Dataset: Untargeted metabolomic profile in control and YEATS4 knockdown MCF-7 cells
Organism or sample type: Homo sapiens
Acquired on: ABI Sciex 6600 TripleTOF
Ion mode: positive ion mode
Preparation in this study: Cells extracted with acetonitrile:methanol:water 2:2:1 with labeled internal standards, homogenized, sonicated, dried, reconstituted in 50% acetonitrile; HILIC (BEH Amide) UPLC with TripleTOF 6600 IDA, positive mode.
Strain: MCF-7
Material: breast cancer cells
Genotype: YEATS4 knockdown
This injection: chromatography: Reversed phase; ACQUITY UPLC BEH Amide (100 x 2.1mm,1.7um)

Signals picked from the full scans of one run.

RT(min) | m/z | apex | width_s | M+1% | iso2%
0.72 | 722.536 | 5.3e4 | 3 | - | -
0.73 | 355.079 | 2.9e5 | 4 | 17 | -
0.73 | 603.560 | 5.9e4 | 2 | 39 | -
0.73 | 625.545 | 1.9e4 | 3 | 42 | 25
0.73 | 623.530 | 1.7e4 | 3 | 36 | -
0.73 | 649.546 | 1.7e4 | 3 | - | -
0.74 | 577.543 | 1.7e5 | 3 | 34 | -
0.74 | 575.528 | 1.4e5 | 3 | 37 | -
0.74 | 549.511 | 8.3e4 | 3 | 33 | -
0.74 | 547.494 | 6.3e4 | 3 | - | -
0.74 | 521.478 | 2.6e4 | 2 | - | -
0.76 | 114.095 | 7.6e4 | 2 | - | -
0.76 | 344.276 | 3.1e4 | 2 | - | -
0.76 | 108.059 | 1.8e4 | 4 | - | -
0.77 | 104.074 | 2.0e4 | 3 | - | -
0.78 | 288.302 | 1.1e6 | 4 | 14 | -
0.78 | 304.296 | 3.4e4 | 3 | 20 | -
0.78 | 332.328 | 1.7e4 | 3 | 22 | -
0.78 | 856.619 | 1.7e4 | 5 | - | -
0.78 | 317.336 | 1.7e4 | 2 | - | -
0.80 | 275.290 | 2.9e6 | 2 | 9 | -
0.80 | 780.587 | 4.3e5 | 4 | 43 | -
0.80 | 786.636 | 3.3e5 | 3 | 43 | 11
0.80 | 784.617 | 2.8e5 | 3 | 42 | -
0.80 | 318.312 | 2.7e5 | 2 | 20 | -
0.80 | 783.607 | 1.6e5 | 2 | - | -
0.80 | 778.569 | 1.1e5 | 3 | 53 | -
0.80 | 766.567 | 5.9e4 | 3 | 46 | -
0.80 | 256.273 | 3.5e4 | 4 | - | -
0.80 | 768.584 | 3.0e4 | 3 | 52 | -
0.80 | 792.585 | 2.7e4 | 3 | - | -
0.80 | 794.602 | 2.4e4 | 3 | 61 | -
0.80 | 739.539 | 2.0e4 | 2 | 74 | -
0.81 | 758.604 | 2.3e6 | 3 | 42 | 20
0.81 | 756.584 | 2.9e5 | 3 | 45 | -
0.81 | 754.568 | 1.3e5 | 3 | 46 | -
0.81 | 772.614 | 6.6e4 | 3 | 46 | -
0.81 | 752.552 | 5.2e4 | 4 | 46 | -
0.81 | 770.599 | 2.1e4 | 3 | 44 | -
0.82 | 744.585 | 1.6e5 | 4 | 44 | -
